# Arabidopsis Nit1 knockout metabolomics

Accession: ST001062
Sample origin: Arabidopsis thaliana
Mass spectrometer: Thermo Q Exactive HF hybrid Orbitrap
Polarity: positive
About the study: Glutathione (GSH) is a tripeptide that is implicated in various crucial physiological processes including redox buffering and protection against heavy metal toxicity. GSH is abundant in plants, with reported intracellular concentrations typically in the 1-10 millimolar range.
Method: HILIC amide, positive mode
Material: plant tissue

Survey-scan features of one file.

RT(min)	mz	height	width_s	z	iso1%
5.76	272.1131	3.3e6	4	1	12
5.77	130.0500	4.3e6	7	1	10
5.78	358.1498	4.5e6	7	1	17
5.78	573.4883	4.3e6	4	1	46
5.78	302.1238	1.9e6	12	-	-
5.78	850.5447	1.7e6	4	1	43
5.78	116.1071	1.4e6	5	-	-
5.79	631.2768	3.7e6	4	1	44
5.79	625.1768	3.2e6	3	1	26
5.79	492.2082	2.4e6	3	1	28
5.79	104.1071	1.6e6	8	-	-
5.79	112.0758	1.5e6	12	-	-
5.79	343.1503	1.1e6	3	-	-
5.79	235.1190	1.5e6	3	-	-
5.80	388.1606	5.8e6	3	1	17
5.80	133.0800	1.7e6	4	-	-
5.81	175.0392	8.5e6	4	1	11
5.81	147.0442	4.6e6	4	1	9
5.81	119.0493	2.8e6	4	1	8
5.81	91.0544	2.6e6	5	1	4
5.81	575.5042	2.3e6	5	1	49
5.81	355.1181	1.3e6	3	1	22
5.81	363.0691	4.4e6	8	1	14
5.81	340.0794	2.8e6	4	-	-
5.81	205.1228	2.4e6	4	1	15
5.81	339.0714	2.1e6	4	-	-
5.81	703.1491	1.8e6	7	1	28
5.81	351.1555	1.7e6	3	-	-
5.81	386.1449	1.5e6	5	1	19
5.81	379.0431	1.4e6	10	-	-
5.82	490.2289	6.7e6	3	1	24
5.82	158.0272	5.2e6	16	-	-
5.82	119.0163	2.8e6	4	-	-
5.84	265.1186	8.5e6	3	1	15
5.84	381.2025	5.7e6	3	1	23
5.84	305.1499	4.1e6	4	1	19
5.84	305.0872	2.7e6	7	-	-
5.84	384.1658	2.7e6	5	-	-
5.84	468.1508	1.6e6	3	1	47
5.84	143.0341	1.4e6	8	-	-
5.84	226.1078	1.1e6	3	-	-
5.85	100.0758	7.6e6	3	-	-
5.85	338.1239	5.2e6	3	1	14
5.85	126.0663	5.2e6	1	-	-
5.85	500.1766	3.9e6	3	-	-
5.85	144.0657	3.3e6	3	-	-
5.85	499.1691	1.5e6	3	-	-
5.85	112.0507	6.9e6	3	-	-
5.85	152.0741	2.0e6	5	-	-
5.85	130.0653	1.2e6	3	-	-
5.86	471.1983	5.9e6	5	1	23
5.86	422.2026	3.0e6	3	1	23
5.86	298.1500	2.5e6	9	-	-
5.86	409.1111	2.4e6	3	1	16
5.86	180.0869	1.9e6	3	-	-
5.86	170.1177	1.6e6	31	-	-
5.86	366.1763	1.6e6	3	-	-
5.86	116.0708	1.4e6	25	-	-
5.86	221.1903	1.2e6	2	-	-
5.87	501.1874	3.5e6	3	1	32
5.87	471.1774	1.7e6	3	1	35
5.87	436.1820	1.1e6	3	1	27
5.87	134.0635	3.3e6	3	-	-
5.88	88.0758	8.7e6	12	-	-
5.88	130.0501	4.7e6	8	-	-
5.88	633.2928	4.2e6	3	1	40
5.88	102.0915	2.4e6	4	-	-
5.88	210.1353	1.9e6	3	1	9
5.88	314.0921	1.7e6	4	1	13
5.88	193.1590	1.5e6	4	1	15
5.88	144.9823	1.5e6	26	-	-
5.88	241.0823	1.2e6	4	-	-
5.88	112.0395	1.1e6	7	-	-
5.88	92.0370	1.1e6	2	-	-
5.89	172.0970	9.4e6	4	1	8
5.89	156.1133	4.7e6	7	1	8
5.89	172.1194	4.6e6	5	1	7
5.90	100.0759	8.3e6	4	-	-
5.91	165.0947	6.5e6	4	1	10
5.91	327.1477	2.6e6	4	1	12
5.91	374.1451	4.7e6	4	1	19
5.91	552.2084	3.8e6	2	1	31
5.91	433.1136	2.6e6	4	1	22
5.91	307.1657	1.8e6	4	1	17
5.91	367.1691	1.5e6	5	1	23
5.91	287.0554	1.2e6	4	-	-
5.91	205.1373	1.1e6	4	1	17
5.92	156.1134	4.5e6	5	-	-
5.92	339.1081	1.6e6	6	1	20
5.93	371.1457	1.1e6	4	-	-
5.94	305.1501	2.2e6	4	1	24
5.94	219.1164	1.9e6	3	-	-
5.94	112.0758	1.1e6	11	-	-
5.95	476.2497	2.1e6	3	1	23
5.95	541.3592	1.7e6	5	1	34
5.95	302.1238	1.6e6	6	1	17
5.95	245.1863	1.3e6	3	1	8
5.96	398.1849	8.5e6	2	1	18
5.96	354.1763	8.0e6	3	1	15
5.96	381.2025	4.7e6	3	1	26
5.96	383.1277	2.8e6	3	1	23
5.96	344.1028	1.8e6	4	-	-
5.96	236.1318	1.2e6	2	-	-
5.96	130.0501	4.0e6	5	-	-
5.96	119.0527	2.2e6	3	-	-
5.96	221.0845	1.2e6	3	-	-
5.98	496.1060	2.8e6	3	1	20
5.98	381.1120	1.4e6	4	1	19
5.99	231.1165	9.8e6	38	-	-
5.99	479.0794	2.6e6	3	1	24
5.99	100.0758	8.6e6	5	-	-
5.99	448.2025	1.1e6	3	1	29
6.00	461.2386	1.4e6	3	1	24
6.01	118.0653	2.2e6	24	1	15
6.01	418.1921	1.4e6	2	1	36
6.02	485.1659	8.8e6	6	1	23
6.02	449.0687	4.5e6	3	1	22
6.02	483.1220	4.4e6	3	1	18
6.02	189.0483	2.8e6	2	-	-
6.02	351.1015	2.7e6	2	-	-
6.02	498.1699	2.4e6	2	1	30
6.02	377.1459	2.2e6	3	1	17
6.02	174.0374	2.1e6	3	-	-
6.02	350.0935	1.7e6	3	-	-
6.02	222.0798	1.6e6	14	-	-
6.02	117.0573	1.5e6	3	-	-
6.02	92.2759	1.4e6	3	-	-
6.02	162.0373	1.3e6	2	-	-
6.02	190.0562	1.2e6	3	-	-
6.02	208.0574	1.2e6	3	-	-
6.02	304.0423	1.1e6	3	-	-
6.02	498.0932	1.4e6	2	-	-
6.03	635.2719	2.0e6	3	1	35
6.03	309.1006	1.3e6	13	-	-
6.04	148.0250	8.6e6	3	-	-
6.04	328.0886	2.3e6	3	1	12
6.04	90.0915	1.6e6	6	-	-
6.04	352.1606	2.1e6	3	-	-
6.04	388.1242	1.5e6	4	1	21
6.05	100.0758	8.2e6	6	-	-
6.06	502.1925	7.5e6	3	1	25
6.06	530.2250	1.8e6	3	1	26
6.06	141.0869	1.7e6	5	-	-
6.06	684.2507	1.3e6	3	1	37
6.06	387.1400	1.1e6	3	-	-
6.07	367.1692	3.6e6	4	1	21
6.07	507.1480	3.3e6	2	1	24
6.07	523.1220	2.2e6	2	1	23
6.07	118.0864	1.6e6	17	1	8
6.07	529.2037	1.1e6	3	-	-
6.07	543.2209	1.1e6	3	1	36
6.08	325.1035	4.4e6	2	1	18
6.08	132.1021	1.6e6	4	-	-
6.08	140.0839	1.4e6	5	-	-
6.09	522.2917	1.3e6	2	1	24
6.09	160.1333	1.3e6	3	-	-
6.09	516.1806	1.3e6	3	1	27
6.09	335.1242	1.2e6	3	1	24
6.09	148.0606	1.1e6	9	-	-
6.09	348.2750	1.1e6	4	1	22
6.09	377.1690	1.1e6	3	-	-
6.10	465.1875	2.3e6	3	1	25
6.10	360.1658	1.6e6	4	1	17
6.11	568.2609	1.5e6	3	1	32
6.11	207.1383	1.2e6	4	1	19
6.11	472.1611	6.7e6	5	1	26
6.11	502.1715	6.0e6	5	-	-
6.11	170.0927	2.7e6	4	1	7
6.11	481.2048	1.5e6	4	1	21
6.11	356.1343	1.3e6	3	1	16
6.12	501.1874	1.3e6	3	-	-
6.12	340.1430	1.1e6	3	-	-
6.13	130.0500	3.7e6	9	-	-
6.13	490.2289	3.0e6	3	1	22
6.13	532.2509	1.8e6	3	1	28
6.13	323.1176	1.4e6	4	1	26
6.13	333.1561	1.2e6	3	1	18
6.14	561.2198	3.5e6	3	1	32
6.14	503.1748	1.4e6	5	1	18
6.14	386.1595	1.1e6	3	1	18
6.14	118.0976	1.5e6	4	-	-
6.15	471.1438	2.0e6	3	-	-
6.15	566.2451	1.8e6	3	1	26
6.16	462.1401	2.1e6	3	1	25
6.16	533.2138	2.0e6	2	1	30
6.16	153.0409	1.3e6	2	-	-
6.16	417.1331	1.3e6	2	-	-
6.17	158.0813	4.7e6	4	-	-
6.17	120.1021	3.5e6	3	1	5
6.17	102.1279	1.6e6	2	-	-
6.17	200.0919	1.6e6	3	1	10
6.17	118.0864	1.5e6	5	-	-
6.17	270.1550	1.6e6	3	1	7
6.18	315.1588	1.7e6	2	-	-
6.18	388.1606	1.2e6	2	-	-
6.18	608.1593	1.1e6	2	-	-
6.19	245.1320	2.4e6	3	1	11
6.19	374.1449	8.7e6	3	1	20
6.19	196.0119	2.4e6	3	-	-
6.19	159.1242	1.4e6	3	-	-
6.19	256.1392	1.1e6	4	-	-
6.20	422.1626	3.6e6	5	-	-
6.20	196.0887	2.4e6	4	-	-
6.20	429.0767	1.4e6	3	-	-
6.21	86.0600	1.3e6	1	-	-
6.22	196.8196	4.1e6	3	-	-
6.22	195.3125	3.9e6	4	-	-
6.22	196.1004	1.9e6	4	-	-
6.22	196.0777	9.7e6	10	-	-
6.22	196.0141	7.3e6	8	-	-
6.22	196.8237	3.6e6	4	-	-
6.22	178.1263	3.1e6	4	-	-
6.23	192.7534	4.5e6	3	-	-
6.23	199.4606	4.5e6	8	-	-
6.24	215.0867	3.5e6	9	-	-
6.24	381.8362	3.1e6	5	-	-
6.24	389.0062	2.4e6	3	-	-
6.24	395.1120	4.4e6	3	-	-
6.25	114.0915	6.7e6	7	-	-
6.25	152.0377	5.4e6	6	-	-
6.25	192.7508	4.0e6	7	-	-
6.25	65.1292	4.0e6	5	-	-
6.25	98.0288	3.5e6	5	-	-
6.25	98.0308	3.0e6	5	-	-
6.25	67.2054	2.6e6	6	-	-
6.25	98.2770	2.6e6	6	-	-
6.25	65.1303	2.3e6	5	-	-
6.25	98.2790	2.1e6	6	-	-
6.25	146.5418	1.8e6	4	-	-
6.26	381.8472	1.4e6	6	-	-
6.26	400.7484	2.8e6	4	-	-
6.26	781.2335	2.0e6	5	-	-
6.27	87.0683	6.0e6	8	-	-
6.28	196.1159	5.5e6	5	-	-
6.28	199.4632	3.9e6	9	-	-
6.28	391.2670	2.9e6	7	-	-
6.30	393.2520	1.3e6	3	-	-
6.31	196.0443	3.1e6	3	-	-
6.31	283.1324	2.0e6	5	-	-
6.31	196.0341	1.4e6	8	-	-
6.32	196.0157	5.0e6	3	-	-
6.32	196.0837	2.5e6	5	-	-
6.33	194.1544	1.4e6	26	-	-
6.33	196.0411	1.3e6	6	-	-
6.34	487.1927	9.5e6	2	1	22
6.34	814.3331	6.3e6	3	1	50
6.34	151.0789	5.7e6	4	-	-
6.34	313.1319	4.4e6	4	-	-
6.34	508.1884	2.0e6	3	-	-
6.34	400.1575	1.5e6	2	-	-
6.34	517.2036	1.4e6	2	-	-
6.35	150.0551	7.3e6	3	1	5
6.35	168.0657	3.7e6	3	-	-
6.35	215.1505	3.5e6	3	-	-
6.35	205.1007	2.7e6	2	-	-
6.35	490.2292	2.2e6	3	-	-
6.35	507.1648	1.9e6	4	-	-
6.35	145.0497	1.6e6	3	-	-
6.35	132.1020	1.1e6	6	-	-
6.36	256.1392	9.5e6	3	1	11
6.36	207.1381	5.7e6	3	-	-
6.36	239.1127	5.3e6	4	1	13
6.36	473.2023	4.2e6	3	1	32
6.36	506.2235	2.4e6	2	-	-
6.36	85.0285	1.2e6	4	-	-
6.36	74.0965	1.1e6	3	-	-
6.37	231.1340	3.4e6	3	-	-
6.37	308.1494	1.9e6	2	2	46
6.37	152.0568	1.1e6	2	-	-
6.38	231.1165	9.3e6	15	-	-
6.38	118.0652	2.0e6	21	-	-
6.38	436.2179	1.4e6	4	-	-
6.39	88.0758	8.9e6	11	-	-
6.39	288.1080	4.5e6	3	1	14
6.39	309.1574	4.0e6	3	2	32
6.39	483.1645	2.4e6	2	-	-
6.39	403.1174	1.9e6	2	-	-
6.39	102.1279	1.4e6	26	-	-
6.39	483.0739	1.1e6	2	-	-
6.40	207.0694	1.4e6	2	-	-
6.41	100.0758	9.1e6	10	-	-
6.41	502.1712	2.8e6	3	1	26
6.41	197.1730	1.9e6	30	-	-
6.41	254.1172	9.4e6	13	1	8
6.41	492.2443	4.6e6	5	-	-
6.41	492.2086	4.2e6	2	1	23
6.41	150.1126	1.7e6	5	-	-
6.41	195.1233	1.4e6	3	-	-
6.41	196.1123	1.2e6	6	-	-
6.42	358.1500	7.2e6	4	1	18
6.42	76.0758	3.9e6	3	-	-
6.42	385.1069	1.9e6	2	1	19
6.42	158.0814	1.8e6	14	-	-
6.42	209.1537	1.6e6	3	-	-
6.43	158.0272	4.7e6	10	-	-
6.43	216.0857	4.5e6	14	-	-
6.43	231.1706	1.8e6	3	-	-
6.43	548.1913	1.7e6	3	1	30
6.43	199.1885	1.3e6	27	-	-
6.44	340.1606	4.5e6	3	1	13
6.44	207.0656	2.7e6	3	-	-
6.44	76.0758	4.8e6	2	-	-
6.45	234.0199	6.1e6	13	-	-
6.45	608.1593	3.0e6	12	-	-
6.45	429.0766	2.8e6	12	-	-
6.45	118.0863	2.7e6	7	-	-
6.45	255.1124	2.1e6	8	-	-
6.45	116.1071	1.5e6	3	-	-
6.46	116.0707	1.7e6	4	-	-
6.46	300.1657	1.6e6	3	-	-
6.47	443.1600	4.3e6	3	1	21
6.47	333.1561	1.5e6	3	1	16
6.47	465.0967	1.4e6	3	1	22
6.47	230.1865	1.2e6	3	-	-
6.47	638.2164	1.1e6	4	1	36
6.47	198.1854	8.0e6	32	-	-
6.47	266.1025	1.2e6	3	-	-
6.48	116.0707	5.3e6	2	1	5
6.48	278.1238	2.7e6	3	1	12
6.49	413.1026	4.0e6	12	-	-
6.49	218.0459	2.1e6	13	-	-
6.49	160.1333	1.9e6	5	1	11
6.49	74.0965	1.9e6	7	-	-
6.49	359.2179	1.8e6	3	1	24
6.49	146.1177	1.6e6	3	-	-
6.49	341.1744	1.1e6	4	1	21
6.50	490.2288	8.8e6	2	1	26
6.50	177.1058	4.8e6	4	1	7
6.50	518.2601	2.8e6	2	1	26
6.50	455.1914	1.1e6	2	1	27
6.50	495.1842	1.1e6	2	1	36
6.52	88.0758	8.9e6	7	-	-
6.52	174.1127	4.5e6	3	1	8
6.52	181.0530	3.5e6	3	1	7
6.52	160.0969	2.0e6	3	1	9
6.52	190.1075	1.5e6	9	-	-
6.53	483.1648	3.1e6	2	1	21
6.53	285.1482	8.8e6	2	1	10
6.53	285.1231	3.3e6	2	-	-
6.53	397.1727	2.8e6	2	-	-
6.53	548.1914	2.8e6	2	1	19
6.53	245.0593	2.1e6	3	-	-
6.53	411.1879	2.0e6	2	-	-
6.53	391.0912	1.8e6	2	1	17
6.53	358.2074	1.4e6	2	-	-
6.53	279.9682	1.4e6	2	-	-
6.53	283.1324	1.1e6	2	-	-
6.53	130.0976	1.1e6	8	-	-
6.53	384.1769	1.1e6	2	-	-
6.54	100.0758	7.4e6	6	-	-
6.54	438.1974	5.3e6	2	1	22
6.54	442.2187	4.7e6	2	1	21
6.54	129.0659	3.1e6	2	-	-
6.54	196.0725	2.7e6	3	-	-
6.54	196.0746	2.6e6	3	-	-
6.54	74.0965	2.5e6	5	-	-
6.54	88.2817	2.4e6	2	-	-
6.54	249.0872	2.2e6	3	-	-
6.54	382.1610	1.8e6	2	-	-
6.54	147.0442	1.7e6	2	-	-
6.54	356.1704	1.4e6	3	-	-
6.54	88.2834	1.4e6	2	-	-
6.54	147.0765	1.2e6	2	-	-
6.54	119.0493	1.1e6	2	-	-
6.54	91.0543	1.1e6	3	-	-
6.55	151.0966	4.5e6	3	-	-
6.55	464.1684	4.3e6	3	1	26
6.55	441.1792	3.0e6	2	-	-
6.55	118.0864	3.0e6	7	-	-
6.55	313.1499	2.7e6	3	1	13
6.55	175.0392	2.0e6	3	-	-
6.55	193.1260	1.9e6	2	-	-
6.55	490.1925	1.8e6	7	1	21
6.55	73.0649	1.5e6	2	-	-
6.55	96.0808	2.9e6	1	1	11
6.55	700.2824	1.6e6	2	1	38
6.55	352.1031	1.2e6	3	-	-
6.56	494.1188	8.9e6	2	1	19
6.56	381.1404	5.1e6	2	1	19
6.56	184.1156	5.0e6	2	1	11
6.56	138.1279	3.0e6	2	-	-
6.56	185.1234	3.0e6	2	-	-
6.56	136.1122	2.3e6	3	1	12
6.56	103.5383	2.1e6	2	-	-
6.56	103.5405	1.3e6	2	-	-
6.56	170.1000	1.2e6	2	-	-
6.56	159.1130	1.1e6	2	-	-
6.56	63.0258	1.1e6	3	-	-
6.56	539.1771	1.1e6	2	-	-
6.57	234.0983	4.1e6	3	-	-
6.57	180.0690	2.0e6	3	-	-
6.58	358.1500	4.1e6	4	1	17
6.58	179.1068	2.9e6	3	1	13
6.58	163.1119	1.1e6	4	1	16
6.59	202.1262	9.0e6	11	-	-
6.59	492.2444	1.5e6	4	1	25
6.59	382.1727	1.2e6	2	-	-
6.61	443.2980	4.1e6	3	1	23
6.62	339.1191	8.3e6	3	1	16
6.63	355.1180	1.4e6	4	1	28
